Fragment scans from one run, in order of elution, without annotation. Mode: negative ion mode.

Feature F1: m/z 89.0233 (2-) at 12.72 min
mass = [89.0234, 71.0126, 87.0075, 107.8718, 79.7260, 83.3889, 59.0127, 79.8032, 76.2990, 73.1524];
intensity = [999, 36, 29, 10, 10, 8, 8, 8, 7, 7];

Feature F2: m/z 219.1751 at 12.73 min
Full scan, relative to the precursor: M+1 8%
mass = [219.1755, 124.0912, 100.8537];
intensity = [999, 7, 7];

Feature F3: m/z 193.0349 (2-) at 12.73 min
mass = [72.9920, 113.0235, 59.0127, 71.0128, 193.0351, 85.0284, 101.0235, 89.0235, 103.0029, 73.0284];
intensity = [999, 870, 722, 555, 482, 361, 279, 269, 233, 226];

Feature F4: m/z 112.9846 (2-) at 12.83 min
mass = [68.9947, 112.9848];
intensity = [999, 55];

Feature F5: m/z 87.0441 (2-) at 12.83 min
mass = [87.0442, 83.7458, 76.6906, 80.1101, 80.0325, 83.7132, 73.4703, 54.1262, 80.0801, 91.9702];
intensity = [999, 48, 47, 39, 38, 37, 36, 36, 35, 34];

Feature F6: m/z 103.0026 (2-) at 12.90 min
mass = [59.0128, 103.0027];
intensity = [999, 95];

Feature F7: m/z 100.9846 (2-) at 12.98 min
mass = [56.9947, 60.9921, 73.0283, 59.0125, 76.7723, 80.1736, 70.5956, 70.5074, 70.4394, 86.3593];
intensity = [999, 431, 164, 150, 53, 51, 46, 45, 45, 44];

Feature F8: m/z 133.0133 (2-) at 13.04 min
mass = [115.0028, 133.0135, 71.0128, 72.9920, 89.0232];
intensity = [999, 487, 433, 112, 70];

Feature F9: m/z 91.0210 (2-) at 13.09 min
mass = [74.9897, 93.0003, 91.0210, 59.9662, 59.0128, 75.9609];
intensity = [999, 699, 183, 101, 42, 41];

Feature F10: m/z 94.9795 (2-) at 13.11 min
mass = [76.9690, 94.9796];
intensity = [999, 434];

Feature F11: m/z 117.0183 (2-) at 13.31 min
mass = [73.0285, 117.0184, 99.0078];
intensity = [999, 264, 96];

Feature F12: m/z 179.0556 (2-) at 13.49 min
mass = [179.0557, 161.0450, 87.0078, 71.0128, 59.0128, 99.0077, 117.0184, 125.0232, 141.0185, 85.0283];
intensity = [999, 504, 447, 153, 119, 90, 83, 67, 65, 58];

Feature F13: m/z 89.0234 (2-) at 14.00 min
mass = [89.0235, 71.0126, 87.0075, 59.0126, 83.0214, 58.9365, 58.9333, 96.2214, 76.0175, 76.1779];
intensity = [999, 32, 22, 12, 8, 8, 8, 7, 7, 7];

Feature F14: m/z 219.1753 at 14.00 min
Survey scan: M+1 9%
mass = [219.1756, 156.0519, 64.9360, 107.8674, 58.9306, 77.9332, 156.0375, 67.8989];
intensity = [999, 9, 7, 7, 6, 6, 6, 6];

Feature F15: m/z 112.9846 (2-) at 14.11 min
mass = [68.9947, 112.9842];
intensity = [999, 61];

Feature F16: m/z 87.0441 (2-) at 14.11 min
mass = [87.0442, 76.4529, 70.1444, 70.0993, 70.6974, 79.8652, 101.4048, 64.6980, 73.2326, 70.2107];
intensity = [999, 47, 45, 44, 42, 41, 39, 39, 38, 36];

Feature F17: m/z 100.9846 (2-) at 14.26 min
mass = [56.9947, 60.9921, 73.0281, 59.0124, 96.2243, 79.9380, 70.6946, 73.3983, 73.2083, 70.4325];
intensity = [999, 556, 165, 69, 65, 59, 55, 55, 54, 47];

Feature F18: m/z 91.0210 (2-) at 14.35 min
mass = [74.9897, 93.0003, 91.0211, 59.9662, 75.9612, 59.0126];
intensity = [999, 722, 167, 108, 41, 39];

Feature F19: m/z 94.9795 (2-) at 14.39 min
mass = [76.9690, 94.9796];
intensity = [999, 448];

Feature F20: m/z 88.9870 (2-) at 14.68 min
mass = [60.9921, 88.9870, 71.0128, 87.0079, 107.8796, 77.9424, 86.3630, 59.0125, 76.5583, 70.4715];
intensity = [999, 566, 422, 290, 121, 114, 103, 84, 81, 79];

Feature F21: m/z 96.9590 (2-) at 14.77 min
mass = [96.9591, 78.9580, 79.9563, 78.9656, 76.9683, 76.3767];
intensity = [999, 140, 89, 42, 12, 5];

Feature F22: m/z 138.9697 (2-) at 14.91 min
mass = [94.9799, 79.9563, 138.9699];
intensity = [999, 685, 451];

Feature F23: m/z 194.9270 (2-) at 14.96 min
mass = [96.9592, 194.9272];
intensity = [999, 32];

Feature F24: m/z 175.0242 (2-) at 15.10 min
mass = [157.0137, 175.0244, 69.0335, 87.0441, 113.0235, 131.0341];
intensity = [999, 204, 149, 147, 74, 70];

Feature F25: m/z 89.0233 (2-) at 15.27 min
mass = [89.0235, 71.0127, 87.0077, 76.7272, 76.7327, 76.7215, 70.4688, 76.6935, 73.5008, 73.4906];
intensity = [999, 23, 14, 10, 9, 9, 9, 8, 8, 8];

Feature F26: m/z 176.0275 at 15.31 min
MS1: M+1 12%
mass = [158.0171, 176.0277, 88.0476, 70.0369, 87.0440, 69.0332, 114.0264, 132.0373, 130.0649];
intensity = [999, 197, 111, 110, 61, 51, 47, 43, 36];

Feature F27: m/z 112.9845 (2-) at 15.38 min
mass = [68.9947, 112.9842];
intensity = [999, 52];

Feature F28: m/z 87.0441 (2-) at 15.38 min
mass = [87.0441, 76.6020, 70.3547, 96.4187, 76.7025, 67.4932, 73.3738, 70.3322, 91.8840, 83.6699];
intensity = [999, 69, 68, 62, 51, 51, 50, 46, 44, 44];

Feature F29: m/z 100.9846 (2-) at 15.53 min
mass = [56.9947, 60.9920, 73.0283, 76.3352, 70.1075, 107.8838, 83.5831, 76.3306, 86.3652, 59.0127];
intensity = [999, 634, 93, 70, 67, 59, 59, 50, 49, 49];

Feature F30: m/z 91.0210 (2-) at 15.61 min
mass = [74.9897, 93.0003, 91.0211, 59.9661, 75.9610, 59.0125];
intensity = [999, 659, 179, 107, 46, 24];

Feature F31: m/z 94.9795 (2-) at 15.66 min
mass = [76.9690, 94.9797];
intensity = [999, 425];

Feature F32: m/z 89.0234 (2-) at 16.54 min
mass = [89.0234, 71.0127, 87.0079, 76.6400, 76.6016, 76.6745, 77.9409, 76.5971, 70.3514, 107.8790];
intensity = [999, 24, 23, 11, 10, 9, 9, 9, 8, 8];

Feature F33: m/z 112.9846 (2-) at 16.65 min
mass = [68.9947, 112.9841];
intensity = [999, 56];

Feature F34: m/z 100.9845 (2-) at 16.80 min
mass = [56.9947, 60.9920, 107.8671, 91.9792, 58.9286, 86.3531, 76.5152, 73.0283, 70.4206, 70.4655];
intensity = [999, 500, 51, 48, 48, 47, 46, 46, 43, 42];

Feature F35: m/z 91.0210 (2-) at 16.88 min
mass = [74.9897, 93.0004, 91.0211, 59.9662, 75.9611, 59.0125];
intensity = [999, 667, 151, 115, 37, 26];

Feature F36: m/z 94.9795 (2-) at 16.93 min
mass = [76.9690, 94.9797];
intensity = [999, 418];

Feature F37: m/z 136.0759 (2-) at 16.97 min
mass = [136.0760, 106.0414, 108.0207, 76.8849, 73.5773, 76.6435, 89.7414, 117.4880, 57.8034, 73.5816];
intensity = [999, 352, 69, 23, 21, 20, 20, 18, 17, 17];

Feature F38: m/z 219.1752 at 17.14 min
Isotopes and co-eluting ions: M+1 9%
mass = [219.1755, 77.9335, 133.9656, 83.9148, 58.9278, 87.8621];
intensity = [999, 12, 10, 6, 6, 6];

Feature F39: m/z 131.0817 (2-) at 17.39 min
mass = [131.0817, 77.9409, 133.8974, 107.8764, 96.2253, 76.8925, 83.7315, 87.7256, 83.7383, 80.1397];
intensity = [999, 23, 21, 21, 18, 18, 18, 18, 17, 17];

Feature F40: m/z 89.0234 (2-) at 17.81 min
mass = [89.0234, 71.0127, 87.0076, 77.9395, 83.8528, 107.8726, 76.7177, 86.3586, 76.6657, 54.1251];
intensity = [999, 25, 13, 9, 9, 8, 8, 8, 8, 8];

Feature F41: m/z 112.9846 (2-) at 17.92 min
mass = [68.9947, 112.9847];
intensity = [999, 70];

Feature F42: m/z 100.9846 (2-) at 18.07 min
mass = [56.9947, 60.9920, 107.8717, 73.6751, 76.6002, 86.3566, 96.2220, 89.0546, 76.6938, 73.0280];
intensity = [999, 590, 56, 50, 48, 47, 44, 44, 44, 41];

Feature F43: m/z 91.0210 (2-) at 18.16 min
mass = [74.9897, 93.0004, 91.0211, 59.9662, 75.9611, 59.0125];
intensity = [999, 690, 198, 136, 49, 24];

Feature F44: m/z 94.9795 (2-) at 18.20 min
mass = [76.9690, 94.9797];
intensity = [999, 418];

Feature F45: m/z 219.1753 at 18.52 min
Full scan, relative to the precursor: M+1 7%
mass = [219.1756, 156.0728, 133.0648, 58.9299, 159.0592];
intensity = [999, 10, 6, 6, 6];

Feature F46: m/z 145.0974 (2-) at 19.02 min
mass = [145.0976, 156.2675, 80.3696, 133.9729, 83.9807, 88.1568, 70.6826, 86.3547, 92.2517, 133.9836];
intensity = [999, 13, 11, 10, 10, 9, 9, 9, 9, 9];

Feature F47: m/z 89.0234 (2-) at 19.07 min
mass = [89.0235, 71.0125, 87.0078, 86.3515, 96.2122, 80.3341, 92.2302, 67.7458, 76.6993, 73.5214];
intensity = [999, 25, 23, 9, 9, 8, 7, 7, 7, 7];

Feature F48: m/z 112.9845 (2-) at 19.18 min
mass = [68.9947, 112.9841];
intensity = [999, 48];

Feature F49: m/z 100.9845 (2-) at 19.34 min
mass = [56.9947, 60.9921, 67.7382, 77.9394, 107.8765, 70.5897, 76.7050, 70.5664, 73.0284, 58.9327];
intensity = [999, 583, 59, 56, 53, 53, 44, 44, 43, 42];

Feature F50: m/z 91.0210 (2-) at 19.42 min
mass = [74.9897, 93.0003, 91.0210, 59.9662, 75.9611, 59.0125];
intensity = [999, 680, 167, 117, 49, 25];

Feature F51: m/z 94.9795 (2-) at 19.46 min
mass = [76.9690, 94.9797];
intensity = [999, 425];

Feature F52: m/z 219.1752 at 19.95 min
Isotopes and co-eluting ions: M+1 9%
mass = [219.1755, 76.8779, 156.0563, 76.9220, 58.9366, 84.0273, 87.9791, 107.8800, 87.9852, 106.9574];
intensity = [999, 13, 10, 10, 10, 9, 9, 9, 9, 8];

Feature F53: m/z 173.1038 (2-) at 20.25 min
mass = [131.0818, 173.1039, 156.0768];
intensity = [999, 196, 68];

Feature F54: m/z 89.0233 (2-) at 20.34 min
mass = [89.0234, 71.0125, 87.0074, 107.8825, 86.3666, 70.5345, 83.9472, 70.4568, 96.2291, 83.9049];
intensity = [999, 25, 13, 9, 9, 8, 8, 7, 7, 7];

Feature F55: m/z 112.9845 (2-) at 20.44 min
mass = [68.9947, 112.9844];
intensity = [999, 40];

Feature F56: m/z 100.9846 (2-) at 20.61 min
mass = [56.9947, 60.9921, 96.2285, 76.5659, 83.7417, 70.2128, 73.1649, 80.1049, 118.4408, 76.5786];
intensity = [999, 451, 52, 45, 38, 38, 37, 37, 37, 35];

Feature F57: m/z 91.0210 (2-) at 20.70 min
mass = [74.9897, 93.0003, 91.0211, 59.9662, 75.9612, 59.0125];
intensity = [999, 696, 154, 106, 49, 28];

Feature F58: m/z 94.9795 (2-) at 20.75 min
mass = [76.9690, 94.9797];
intensity = [999, 436];

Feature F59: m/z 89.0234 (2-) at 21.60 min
mass = [89.0234, 71.0125, 87.0078, 83.9144, 73.2892, 70.4942, 70.2680, 67.3782, 67.1291, 70.2443];
intensity = [999, 23, 18, 8, 7, 7, 7, 6, 6, 6];

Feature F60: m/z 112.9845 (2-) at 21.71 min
mass = [68.9947, 112.9847];
intensity = [999, 58];

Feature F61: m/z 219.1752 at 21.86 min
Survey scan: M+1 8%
mass = [219.1755, 58.9366, 107.8794, 77.9451, 156.1709, 84.0103, 133.8895, 125.1246];
intensity = [999, 9, 9, 9, 8, 8, 8, 6];

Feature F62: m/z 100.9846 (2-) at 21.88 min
mass = [56.9947, 60.9920, 107.8802, 70.5650, 77.9442, 83.9910, 106.7951, 76.8671, 73.0284, 76.8374];
intensity = [999, 445, 60, 47, 41, 36, 36, 35, 35, 33];

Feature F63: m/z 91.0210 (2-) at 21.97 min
mass = [74.9898, 93.0004, 91.0212, 59.9662, 75.9609, 59.0125];
intensity = [999, 653, 174, 110, 33, 27];

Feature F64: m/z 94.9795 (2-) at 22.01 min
mass = [76.9690, 94.9796];
intensity = [999, 416];

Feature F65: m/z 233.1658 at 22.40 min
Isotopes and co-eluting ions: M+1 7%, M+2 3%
mass = [233.1667, 120.0810, 215.1545, 156.2021, 146.0598, 84.0124, 133.9190, 87.9955, 77.9360, 159.0559];
intensity = [999, 130, 49, 13, 12, 12, 10, 10, 10, 10];

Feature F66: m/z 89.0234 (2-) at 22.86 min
mass = [89.0234, 71.0125, 87.0074, 73.6746, 76.8558, 70.5848, 67.7815, 101.6290, 70.6240, 80.2221];
intensity = [999, 31, 21, 9, 9, 9, 8, 8, 7, 7];

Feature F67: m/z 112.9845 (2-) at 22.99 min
mass = [68.9947, 112.9843];
intensity = [999, 63];

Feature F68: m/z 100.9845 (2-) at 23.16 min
mass = [56.9947, 60.9920, 73.5878, 64.4125, 76.7583, 96.7548, 76.8210, 65.0499, 70.3496, 70.5949];
intensity = [999, 526, 49, 44, 41, 40, 39, 37, 36, 34];

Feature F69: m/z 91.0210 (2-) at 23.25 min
mass = [74.9898, 93.0004, 91.0211, 59.9662, 75.9612, 59.0125];
intensity = [999, 720, 173, 106, 40, 25];

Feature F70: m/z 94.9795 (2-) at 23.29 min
mass = [76.9690, 94.9797];
intensity = [999, 419];

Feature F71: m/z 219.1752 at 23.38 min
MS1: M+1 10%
mass = [219.1755, 133.0647, 107.8819, 133.9479, 188.1031, 72.9770, 107.8912];
intensity = [999, 10, 10, 8, 7, 6, 5];

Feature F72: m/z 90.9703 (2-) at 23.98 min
mass = [74.9897, 93.0004, 59.9662, 90.9703, 75.9613, 59.0125];
intensity = [999, 735, 118, 94, 38, 25];

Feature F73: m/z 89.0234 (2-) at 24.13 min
mass = [89.0234, 71.0124, 76.8009, 76.8645, 87.0073, 83.9356, 70.6113, 70.5350, 107.8753, 67.6857];
intensity = [999, 30, 9, 9, 8, 8, 7, 7, 7, 7];

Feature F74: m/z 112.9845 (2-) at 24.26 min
mass = [68.9947, 112.9838];
intensity = [999, 54];

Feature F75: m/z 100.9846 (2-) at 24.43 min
mass = [56.9947, 60.9920, 64.4151, 86.3617, 70.2932, 107.8762, 96.2236, 76.5377, 70.3959, 64.8899];
intensity = [999, 559, 62, 56, 46, 42, 42, 40, 40, 39];

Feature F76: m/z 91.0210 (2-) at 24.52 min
mass = [74.9898, 93.0004, 91.0212, 59.9663, 75.9611, 59.0125];
intensity = [999, 665, 165, 114, 49, 24];

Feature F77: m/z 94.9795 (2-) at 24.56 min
mass = [76.9690, 94.9797];
intensity = [999, 424];

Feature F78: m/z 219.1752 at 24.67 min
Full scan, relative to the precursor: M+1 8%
mass = [219.1756, 77.9401, 77.0141, 77.0325, 76.9276, 88.0283, 76.9957, 84.0787, 76.9066, 134.0166];
intensity = [999, 10, 9, 9, 8, 8, 8, 8, 8, 7];

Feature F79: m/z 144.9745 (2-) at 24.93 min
mass = [56.9944, 156.0356, 76.5494, 121.7849, 86.3655, 76.5763, 70.3078, 83.8589, 73.4672, 159.0645];
intensity = [999, 909, 757, 695, 690, 654, 623, 622, 615, 611];

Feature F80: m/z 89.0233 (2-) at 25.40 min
mass = [89.0235, 71.0126, 87.0073, 107.8690, 64.9996, 73.5883, 67.5829];
intensity = [999, 29, 27, 7, 6, 5, 5];

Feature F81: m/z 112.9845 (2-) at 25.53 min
mass = [68.9947, 112.9844];
intensity = [999, 52];

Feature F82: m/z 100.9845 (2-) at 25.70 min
mass = [56.9947, 60.9921];
intensity = [999, 574];

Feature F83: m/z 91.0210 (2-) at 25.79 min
mass = [74.9897, 93.0003, 91.0211, 59.9662, 75.9612, 59.0125];
intensity = [999, 741, 162, 114, 47, 25];

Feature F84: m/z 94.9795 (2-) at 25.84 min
mass = [76.9690, 94.9797];
intensity = [999, 397];

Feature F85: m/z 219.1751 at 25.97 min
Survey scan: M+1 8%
mass = [219.1755, 133.9526, 77.9393, 77.0325, 58.9315, 107.8714, 73.8868];
intensity = [999, 10, 9, 8, 8, 7, 7];

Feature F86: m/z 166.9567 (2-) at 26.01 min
mass = [122.9667, 166.9570, 60.9921, 140.9776, 184.9665, 56.9944, 59.9839, 133.9592, 156.2548, 159.0600];
intensity = [999, 471, 294, 289, 139, 135, 132, 36, 33, 33];

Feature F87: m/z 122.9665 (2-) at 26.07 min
mass = [56.9948, 59.9839, 70.6982, 76.9768, 133.9936, 76.9722, 107.8718, 122.9661, 88.1228, 76.9512];
intensity = [999, 652, 239, 227, 207, 189, 173, 168, 163, 160];

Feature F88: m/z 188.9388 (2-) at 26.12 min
mass = [188.9392, 56.9947, 59.9842, 206.9499, 162.9590, 156.2990, 77.0701, 77.0243, 77.9402, 77.0652];
intensity = [999, 275, 237, 193, 33, 13, 12, 9, 9, 9];

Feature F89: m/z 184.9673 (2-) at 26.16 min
mass = [122.9668, 166.9569, 60.9920, 140.9775, 56.9947, 184.9676, 96.9871, 59.9840];
intensity = [999, 385, 251, 219, 194, 99, 64, 46];

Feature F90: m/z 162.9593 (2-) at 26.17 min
mass = [56.9947, 122.9667, 166.9571, 162.9596, 140.9770, 184.9673, 59.9841, 156.2077, 107.8650, 77.9351];
intensity = [999, 773, 326, 307, 190, 81, 35, 34, 29, 25];

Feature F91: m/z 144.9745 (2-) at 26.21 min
mass = [56.9948, 156.2542, 133.9618, 60.9920, 121.7770, 107.8702, 76.9700, 84.1903, 73.7595, 73.7674];
intensity = [999, 174, 140, 138, 135, 133, 123, 112, 109, 105];

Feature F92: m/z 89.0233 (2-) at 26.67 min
mass = [89.0234, 87.0074, 71.0123, 59.0124, 76.8971, 67.7155, 83.9835, 70.6951, 67.8768, 86.3646];
intensity = [999, 28, 25, 8, 7, 7, 6, 6, 6, 6];

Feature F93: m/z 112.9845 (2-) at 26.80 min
mass = [68.9947, 112.9844];
intensity = [999, 50];

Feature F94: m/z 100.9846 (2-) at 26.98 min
mass = [56.9947, 60.9920, 107.8741, 95.9163, 79.6918];
intensity = [999, 524, 24, 21, 21];

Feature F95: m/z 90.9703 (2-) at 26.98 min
mass = [74.9898, 93.0004, 59.9662, 90.9702, 75.9613, 59.0126];
intensity = [999, 706, 112, 76, 52, 27];

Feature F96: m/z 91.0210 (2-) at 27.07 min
mass = [74.9898, 93.0003, 91.0211, 59.9662, 75.9612, 59.0124];
intensity = [999, 664, 172, 130, 40, 22];

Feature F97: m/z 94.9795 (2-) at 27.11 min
mass = [76.9690, 94.9798, 58.9708];
intensity = [999, 403, 22];

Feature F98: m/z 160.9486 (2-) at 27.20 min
mass = [60.9921, 72.9687, 116.9587, 160.9484];
intensity = [999, 469, 223, 21];

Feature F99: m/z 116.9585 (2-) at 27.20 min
mass = [60.9920, 72.9686, 73.0285, 133.9107, 99.9244, 84.0327, 101.5856, 73.5491, 76.9542, 77.9411];
intensity = [999, 345, 227, 47, 38, 34, 31, 28, 28, 27];

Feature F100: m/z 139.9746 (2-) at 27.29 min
mass = [156.3100, 77.0754, 77.1279, 73.8307, 134.0086, 77.1811, 70.8333, 70.6907, 70.8107, 73.8561];
intensity = [999, 878, 860, 849, 838, 776, 760, 747, 683, 677];

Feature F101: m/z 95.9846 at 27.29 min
mass = [77.9685, 77.9423, 77.0442, 71.0097, 88.0197, 58.9339, 65.0832, 56.0689];
intensity = [999, 94, 93, 89, 78, 76, 70, 62];

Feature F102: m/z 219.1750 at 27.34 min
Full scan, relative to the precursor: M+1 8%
mass = [219.1756, 134.1242, 77.9436, 77.0350, 74.0448, 74.0685, 77.0629, 58.9376, 59.9255];
intensity = [999, 13, 12, 10, 9, 9, 7, 7, 6];

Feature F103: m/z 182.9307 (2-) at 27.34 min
mass = [138.9408, 60.9921, 182.9314, 56.9948, 156.9518, 59.9840, 200.9425, 184.7608, 84.3950, 134.0699];
intensity = [999, 548, 430, 177, 141, 94, 42, 36, 36, 33];

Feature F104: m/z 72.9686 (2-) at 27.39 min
mass = [86.3603, 70.7247, 84.1092, 77.0088, 64.2257, 67.8986, 70.7335, 77.9421, 60.2899, 65.2897];
intensity = [999, 844, 830, 782, 747, 741, 723, 723, 713, 651];

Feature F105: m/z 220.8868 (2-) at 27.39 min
mass = [220.8873, 56.9947, 59.9842, 72.9688, 134.0110, 238.8988, 60.9920, 156.3158, 120.9718, 77.0516];
intensity = [999, 247, 245, 87, 10, 10, 9, 8, 8, 8];

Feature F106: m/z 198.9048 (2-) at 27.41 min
mass = [60.9921, 154.9149, 198.9052, 172.9258, 59.9841, 72.9688];
intensity = [999, 490, 221, 70, 41, 37];

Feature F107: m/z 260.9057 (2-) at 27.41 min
mass = [60.9920, 116.9586, 154.9149, 198.9050, 160.9487, 72.9687, 204.9132, 172.9248, 216.9154, 77.9437];
intensity = [999, 953, 545, 451, 340, 333, 316, 35, 29, 28];

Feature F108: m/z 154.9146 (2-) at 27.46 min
mass = [72.9687, 59.9842, 60.9920, 154.9142, 83.6018, 107.8775, 121.7854, 96.2236, 79.8317, 106.2717];
intensity = [999, 759, 116, 112, 104, 77, 64, 64, 62, 62];

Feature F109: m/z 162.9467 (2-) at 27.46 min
mass = [60.9920, 74.9668, 118.9566, 61.9873, 72.9687, 62.9963, 162.9466];
intensity = [999, 453, 225, 76, 76, 72, 38];

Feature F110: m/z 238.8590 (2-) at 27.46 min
mass = [238.8598, 59.9842, 72.9687, 74.9669, 156.9390, 220.8871, 60.9921, 130.9375, 74.9926, 156.2115];
intensity = [999, 252, 246, 121, 89, 41, 41, 25, 24, 11];

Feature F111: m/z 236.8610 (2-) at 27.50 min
mass = [236.8613, 72.9687, 59.9842, 60.9920, 130.9379, 98.9476, 116.9586, 254.8719];
intensity = [999, 406, 242, 55, 23, 13, 11, 10];

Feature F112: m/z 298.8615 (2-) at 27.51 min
mass = [236.8614, 72.9687, 59.9842, 60.9921];
intensity = [999, 111, 102, 46];

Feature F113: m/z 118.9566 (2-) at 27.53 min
mass = [60.9920, 74.9669, 62.9962, 121.7893, 79.7013, 79.7162, 54.1282, 107.8824, 76.3388, 86.3673];
intensity = [999, 339, 109, 40, 40, 38, 37, 37, 37, 36];

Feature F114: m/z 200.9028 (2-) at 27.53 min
mass = [60.9921, 156.9129, 138.9408, 200.9030, 182.9310, 56.9945, 156.9510, 59.9840, 174.9235, 62.9961];
intensity = [999, 379, 367, 163, 133, 82, 64, 52, 30, 28];

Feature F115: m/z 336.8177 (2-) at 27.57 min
mass = [236.8615, 292.8285, 72.9687, 336.8180, 59.9843, 172.9166, 60.9921];
intensity = [999, 231, 169, 150, 117, 32, 26];

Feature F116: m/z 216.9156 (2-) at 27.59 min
mass = [60.9921, 154.9149, 198.9053, 116.9588, 72.9687, 172.9265, 160.9483];
intensity = [999, 585, 261, 162, 135, 83, 48];

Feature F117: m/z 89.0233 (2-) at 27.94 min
mass = [89.0234, 71.0124, 87.0075, 101.7066, 107.8743, 70.4266, 96.2223, 80.1614, 86.3608, 70.3516];
intensity = [999, 21, 12, 8, 7, 7, 7, 7, 6, 6];

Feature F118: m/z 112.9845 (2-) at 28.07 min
mass = [68.9947, 112.9840];
intensity = [999, 52];

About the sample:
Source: Homo sapiens
Mass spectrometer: Thermo Q Exactive HF hybrid Orbitrap
Preparation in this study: Stool polar metabolite extraction at 10 mg/mL; HILIC (SeQuant ZIC-pHILIC) LC-MS/MS on Thermo Q Exactive HF with data-dependent acquisition.
Clinical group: not peanut allergic (tolerant)
Time: infancy
Material: feces
This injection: chromatography: HILIC; SeQuant ZIC-pHILIC (150 x 2.1 mm,5um); allergic infant: Tolerant infant
Dataset: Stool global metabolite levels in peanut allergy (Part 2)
